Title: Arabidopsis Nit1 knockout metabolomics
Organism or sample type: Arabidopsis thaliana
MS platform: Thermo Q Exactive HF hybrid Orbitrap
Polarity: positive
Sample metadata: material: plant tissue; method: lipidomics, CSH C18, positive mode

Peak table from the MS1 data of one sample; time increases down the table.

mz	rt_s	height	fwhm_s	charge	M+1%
747.505	214	8.3e5	2	1	46
232.881	214	7.6e5	3	-	-
685.443	214	6.0e5	2	1	55
854.591	214	6.0e5	3	-	-
782.533	215	1.2e6	3	1	46
816.539	215	1.1e6	3	1	64
408.773	215	9.0e5	4	2	73
304.212	215	5.4e5	3	-	-
828.539	215	3.5e6	3	1	46
494.384	215	1.9e6	3	1	29
364.358	215	1.8e6	2	1	33
841.549	215	1.5e6	2	-	-
788.545	215	7.7e5	3	-	-
800.545	215	7.0e5	4	1	56
427.357	216	5.3e6	2	1	33
830.591	216	4.3e6	3	1	51
812.505	216	1.6e6	2	-	-
415.799	216	5.4e5	2	2	83
812.581	216	5.2e5	6	1	33
413.267	216	2.0e6	5	1	31
473.318	216	1.6e6	2	1	44
852.572	216	5.1e5	2	-	-
560.424	216	5.0e5	2	-	-
774.565	217	4.3e6	2	1	42
597.413	217	3.7e6	2	1	32
436.343	217	3.1e6	5	1	24
395.368	217	2.1e6	2	1	34
592.458	217	2.1e6	2	1	36
819.488	217	1.1e6	2	1	39
1171.838	217	8.4e5	2	1	67
791.563	217	8.2e5	3	-	-
567.421	217	7.7e5	6	-	-
324.326	217	6.9e5	2	-	-
845.504	217	5.0e6	3	1	51
784.514	217	3.0e6	2	1	50
842.555	217	2.4e6	4	1	46
840.547	217	2.2e6	3	-	-
595.473	217	1.6e6	2	1	43
789.470	217	1.3e6	2	1	49
694.503	218	1.2e6	3	1	45
214.100	218	9.2e5	9	-	-
463.379	218	6.2e5	2	-	-
806.508	218	3.9e6	2	1	48
708.461	218	2.6e6	2	1	36
617.442	218	2.4e6	2	1	46
657.435	218	1.8e6	2	1	41
533.385	218	1.7e6	2	1	28
811.464	218	9.1e5	3	1	44
856.607	218	8.7e5	2	1	48
242.121	218	5.5e5	34	-	-
555.367	218	5.4e5	2	-	-
762.516	219	5.0e6	3	1	48
301.141	219	2.5e6	5	1	19
826.597	219	1.4e6	4	1	46
680.511	219	1.1e6	3	1	41
732.482	219	6.1e5	2	1	57
429.373	219	4.9e5	2	-	-
141.001	219	3.3e6	5	-	-
214.080	219	8.8e5	7	-	-
216.095	219	8.4e5	24	-	-
430.805	219	7.8e5	3	2	50
583.437	219	4.9e5	3	1	30
383.400	220	4.8e6	3	1	27
545.457	220	3.1e6	2	1	38
822.514	220	2.4e6	2	1	41
827.470	220	1.3e6	2	1	48
805.488	220	1.1e6	2	-	-
214.074	220	7.2e5	10	-	-
772.550	220	4.0e6	3	1	51
832.526	220	3.6e6	2	1	47
950.637	220	1.8e6	2	1	59
776.524	220	1.6e6	3	1	53
688.492	220	1.0e6	3	1	34
476.329	220	7.2e5	2	-	-
794.533	220	6.2e5	3	-	-
837.480	220	5.1e5	3	1	61
820.550	221	4.2e6	2	1	46
697.660	221	1.9e6	2	1	49
321.315	221	1.9e6	2	1	25
571.473	221	1.8e6	3	1	52
848.530	221	1.8e6	2	1	47
236.168	221	1.8e6	45	1	16
355.368	221	1.5e6	3	1	26
571.437	221	1.5e6	2	1	48
770.534	221	1.5e6	2	1	34
810.526	221	1.4e6	3	1	43
800.542	221	1.1e6	2	1	36
382.380	221	1.0e6	3	1	28
168.916	221	7.8e5	2	-	-
569.458	221	6.7e5	4	1	43
853.485	221	6.7e5	3	1	52
200.074	221	6.5e5	24	-	-
831.502	221	6.1e5	3	-	-
763.454	221	6.1e5	4	-	-
710.499	221	6.0e5	2	-	-
168.921	221	5.0e5	2	-	-
850.597	221	4.8e6	5	1	56
774.565	221	4.2e6	2	1	42
410.778	221	2.7e6	3	2	61
845.504	221	1.7e6	3	1	56
840.547	221	1.6e6	3	1	52
957.556	221	1.4e6	3	1	55
952.599	221	9.4e5	3	1	59
394.776	221	7.6e5	3	2	59
398.375	221	6.6e5	4	-	-
432.384	221	6.0e5	2	-	-
791.529	222	4.2e6	3	1	44
425.802	222	2.3e6	4	2	57
786.575	222	1.9e6	2	1	42
714.508	222	9.4e5	3	1	50
796.548	222	6.0e5	3	-	-
413.378	222	5.6e5	2	-	-
783.480	222	2.9e6	3	1	41
589.484	222	2.3e6	3	1	40
395.368	222	2.1e6	4	1	30
778.523	223	2.5e6	3	1	46
758.499	223	1.5e6	4	1	50
435.347	223	9.4e5	2	-	-
786.506	223	9.0e5	2	-	-
787.501	223	8.1e5	2	1	25
805.461	223	6.5e5	2	-	-
793.489	223	5.4e5	2	-	-
816.576	223	4.9e5	4	1	51
702.215	223	2.6e6	2	1	69
880.725	223	1.2e6	1	-	-
451.355	223	1.1e6	2	-	-
409.781	223	9.8e5	4	2	50
945.556	224	4.2e6	2	1	59
474.431	224	1.1e6	3	1	43
814.559	224	1.0e6	3	1	43
885.478	224	8.2e5	2	1	41
599.468	224	6.5e5	2	-	-
437.346	224	5.1e5	10	1	17
940.601	224	4.9e6	2	1	57
205.086	224	4.8e6	60	1	19
863.496	224	3.4e6	2	1	50
730.503	224	1.7e6	2	1	37
798.565	224	1.6e6	5	1	47
401.784	224	1.3e6	4	2	37
130.065	224	9.2e5	2	-	-
812.581	224	8.6e5	2	1	46
800.580	224	7.4e5	3	-	-
806.533	224	7.3e5	3	1	43
782.536	224	6.4e5	5	-	-
505.401	224	5.2e5	2	-	-
352.358	225	1.3e6	2	1	24
403.300	225	9.6e5	3	1	31
583.437	225	6.3e5	3	-	-
902.580	225	5.1e5	2	1	52
228.105	225	4.9e5	17	-	-
857.519	225	4.2e6	3	-	-
533.414	225	6.1e5	4	1	40
137.854	225	5.1e5	3	-	-
879.501	226	1.9e6	3	1	57
389.135	226	1.5e6	3	1	17
214.102	226	1.1e6	12	-	-
772.550	226	3.0e6	3	1	49
726.508	226	1.9e6	4	1	43
404.374	226	1.5e6	3	1	32
387.347	226	1.2e6	3	1	17
409.329	226	1.2e6	2	1	32
613.427	226	1.0e6	4	1	51
567.421	226	9.6e5	4	-	-
684.431	226	6.3e5	4	1	49
776.581	226	6.1e5	2	1	50
667.433	226	5.7e5	3	-	-
337.274	226	3.7e6	2	1	24
306.280	226	2.7e6	2	1	26
784.513	226	1.7e6	2	1	39
722.513	226	1.2e6	2	1	43
860.602	226	1.1e6	3	1	61
757.551	226	1.1e6	2	1	40
816.539	226	1.0e6	4	1	44
785.587	226	1.0e6	2	-	-
714.508	226	8.7e5	2	-	-
595.473	226	8.2e5	2	1	37
519.405	226	7.9e5	3	-	-
789.469	226	5.0e5	2	1	62
580.458	227	4.4e6	3	1	36
383.368	227	4.4e6	3	1	31
808.550	227	3.7e6	4	1	54
585.412	227	2.6e6	3	1	32
404.778	227	1.9e6	3	2	44
776.523	227	1.6e6	5	1	48
408.773	227	8.3e5	3	2	35
796.550	227	8.1e5	3	1	52
820.522	227	6.9e5	2	1	46
559.437	227	2.8e6	3	1	33
766.549	227	1.5e6	3	1	53
214.078	227	1.1e6	23	-	-
1147.837	227	6.3e5	2	1	88
759.445	228	8.2e5	3	1	37
734.499	228	6.0e5	3	1	35
489.394	228	5.7e5	3	1	44
559.472	228	9.0e5	3	1	28
836.530	228	5.8e5	3	1	54
957.556	228	5.6e5	3	1	52
782.498	229	2.3e6	4	1	46
804.480	229	4.9e5	2	1	50
770.533	229	6.3e5	4	1	40
632.396	229	6.1e5	3	1	44
464.374	229	4.3e6	5	1	28
441.298	229	2.8e6	3	1	32
597.413	229	1.7e6	2	1	38
506.421	229	1.4e6	7	1	34
760.513	229	5.0e5	3	1	46
592.458	230	2.5e6	2	1	39
884.556	230	1.9e6	2	1	56
395.368	230	1.7e6	2	1	33
188.127	230	1.5e6	3	-	-
188.133	230	9.0e5	3	-	-
188.378	230	6.3e5	3	-	-
804.540	230	2.0e6	3	1	38
949.531	230	9.2e5	1	-	-
255.211	230	5.2e5	2	-	-
710.477	231	1.8e6	4	1	48
816.579	231	8.9e5	2	1	48
589.474	231	7.7e5	2	-	-
232.146	231	6.7e5	2	-	-
494.385	231	5.7e5	2	-	-
830.555	231	2.4e6	2	1	37
826.597	231	1.4e6	2	1	42
791.541	232	3.4e6	4	-	-
790.556	232	9.7e5	3	-	-
731.503	232	7.9e5	2	-	-
764.922	232	2.9e6	3	2	112
469.280	232	2.3e6	2	-	-
353.269	232	1.8e6	4	-	-
215.180	232	1.8e6	2	-	-
461.327	232	1.5e6	2	-	-
261.221	232	9.9e5	2	-	-
337.274	233	2.3e6	4	-	-
776.010	233	2.2e6	2	-	-
475.342	233	2.1e6	2	-	-
309.243	233	1.9e6	3	-	-
515.373	233	1.9e6	3	-	-
489.357	233	1.7e6	2	-	-
191.882	233	5.1e5	3	-	-
729.492	233	4.7e6	3	1	54
146.360	233	4.1e6	3	-	-
233.190	233	3.4e6	2	-	-
146.364	233	3.2e6	3	-	-
333.242	233	2.2e6	3	-	-
305.211	233	2.1e6	2	-	-
304.208	233	1.9e6	4	-	-
146.611	233	1.7e6	3	-	-
146.614	233	1.3e6	2	-	-
602.477	234	1.9e6	3	-	-
778.943	235	1.4e6	2	-	-
184.073	235	2.3e6	2	-	-
238.908	237	3.5e6	3	-	-
775.537	237	2.3e6	3	1	55
153.368	237	1.3e6	3	-	-
757.526	237	1.2e6	3	-	-
333.243	237	1.1e6	2	-	-
153.372	237	7.2e5	3	-	-
595.474	237	5.0e6	6	1	35
710.477	237	3.6e6	3	1	46
337.274	237	1.3e6	2	-	-
216.096	237	1.1e6	3	-	-
982.647	237	3.2e6	2	1	65
826.596	237	2.9e6	2	1	45
411.786	238	3.7e6	2	2	57
591.499	238	2.6e6	2	1	52
208.631	238	2.4e6	2	-	-
630.510	238	1.3e6	3	-	-
413.802	238	1.3e6	2	-	-
830.556	238	1.3e6	3	-	-
208.882	238	1.2e6	2	-	-
774.565	238	1.2e6	2	-	-
208.888	238	7.5e5	2	-	-
752.532	238	4.5e6	3	1	48
792.526	238	1.8e6	2	1	39
232.120	238	1.5e6	2	-	-
236.074	238	8.9e5	4	-	-
217.089	238	8.3e5	5	-	-
489.262	239	1.0e6	3	-	-
142.865	239	4.2e6	3	-	-
190.130	239	3.6e6	3	-	-
142.869	239	2.8e6	3	-	-
572.455	239	2.1e6	3	-	-
415.225	239	2.1e6	2	-	-
830.593	239	1.6e6	4	1	47
311.259	239	1.5e6	3	-	-
465.262	239	1.3e6	3	-	-
447.251	239	7.3e5	2	-	-
507.273	239	6.4e5	3	-	-
190.626	239	6.0e5	2	-	-
186.119	239	5.5e5	2	-	-
765.473	240	3.0e6	6	1	64
190.375	240	2.6e6	3	-	-
143.116	240	1.6e6	3	-	-
787.524	240	1.6e6	4	-	-
190.381	240	1.5e6	3	-	-
725.475	240	1.3e6	3	1	24
185.868	240	1.3e6	3	-	-
143.120	240	1.1e6	2	-	-
433.332	240	1.0e6	7	1	25
185.873	240	9.6e5	3	-	-
808.550	241	1.2e6	8	-	-
341.305	241	1.4e6	5	1	18
429.373	241	1.2e6	2	-	-
537.415	241	1.1e6	5	1	32
714.515	241	8.6e5	2	-	-
212.632	241	7.5e5	2	-	-
143.373	241	7.1e5	2	-	-
143.369	241	6.8e5	3	-	-
860.557	241	5.0e6	4	1	53
764.018	241	1.8e6	2	1	30
184.120	241	1.3e6	2	-	-
184.125	241	7.9e5	2	-	-
184.371	241	6.5e5	2	-	-
750.507	242	2.0e6	3	1	53
772.549	242	1.8e6	2	1	62
392.778	242	3.4e6	3	2	48
942.616	242	2.6e6	2	1	46
816.540	242	1.0e6	2	1	48
907.522	242	9.4e5	4	1	85
199.189	243	1.6e6	19	-	-
214.078	243	1.2e6	14	-	-
232.120	243	1.0e6	16	-	-
159.031	243	7.1e5	8	-	-
200.074	243	6.3e5	10	-	-
792.561	243	3.0e6	10	-	-
859.534	243	2.3e6	3	-	-
802.596	243	1.2e6	2	1	38
217.089	243	9.3e5	13	-	-
780.517	243	9.0e5	2	1	40
182.128	243	7.5e5	2	-	-
824.542	243	7.5e5	3	1	43
338.342	243	7.0e5	9	-	-
390.763	243	6.9e5	3	2	35
855.500	243	1.3e6	3	1	46
216.095	243	7.9e5	12	-	-
781.556	243	5.8e5	4	-	-
219.048	243	5.3e5	10	-	-
437.411	243	4.9e5	2	-	-
599.468	244	1.2e6	3	1	46
563.468	244	5.1e5	2	1	39
540.235	244	5.0e5	2	-	-
820.550	244	5.2e6	3	1	52
769.487	244	5.1e6	5	1	52
783.503	244	4.9e6	3	-	-
959.571	244	2.2e6	5	1	62
160.076	244	1.8e6	3	-	-
410.778	244	1.5e6	3	2	58
236.168	244	1.4e6	12	1	15
806.579	244	1.2e6	2	1	52
881.517	244	6.2e5	3	1	49
939.550	245	5.2e6	3	1	79
150.027	245	1.6e6	16	-	-
300.145	245	9.0e5	12	-	-
622.445	245	6.7e5	3	1	39
561.416	245	6.2e5	2	1	40
478.390	245	5.5e5	9	1	37
780.481	245	1.6e6	4	1	49
436.343	245	9.7e5	7	-	-
816.576	245	6.5e5	3	1	59
752.532	245	5.7e5	3	1	65
757.487	245	5.4e5	2	-	-
768.564	246	3.0e6	3	1	46
561.452	246	2.4e6	3	1	38
722.534	246	1.8e6	3	1	45
832.570	246	6.6e5	4	1	43
786.525	246	6.4e5	5	-	-
214.080	246	8.1e5	5	-	-
838.544	246	7.4e5	4	1	59
798.566	246	7.2e5	4	1	66
800.581	246	7.1e5	4	1	48
748.549	246	5.8e5	3	1	50
761.463	246	4.9e5	3	1	64
561.489	247	9.5e5	4	1	47
403.771	247	3.2e6	3	2	55
806.533	247	2.9e6	2	1	62
784.511	247	2.7e6	7	1	48
163.133	247	1.6e6	19	-	-
156.113	247	7.8e5	10	-	-
717.448	247	6.6e5	3	1	63
776.521	247	4.9e6	3	1	47
205.086	247	4.7e6	17	1	15
324.217	247	3.6e6	8	1	21
795.503	247	1.4e6	5	1	49
301.141	247	1.4e6	5	1	21
408.773	247	8.7e5	3	2	34
714.499	247	6.4e5	5	1	18
750.505	248	1.6e6	2	1	43
366.264	248	1.0e6	10	-	-
973.587	248	5.4e5	2	-	-
776.233	248	2.6e6	2	1	76
724.492	248	2.5e6	3	1	34
738.530	248	7.8e5	2	1	36
182.127	248	7.2e5	3	-	-
802.594	248	6.0e5	3	1	43
171.149	248	4.9e5	9	-	-
909.554	249	1.2e6	3	1	70
131.163	249	1.1e6	6	-	-
968.632	249	8.6e5	3	1	61
350.255	249	6.1e5	11	-	-
228.105	249	4.9e5	8	-	-
806.557	249	2.1e6	2	1	56
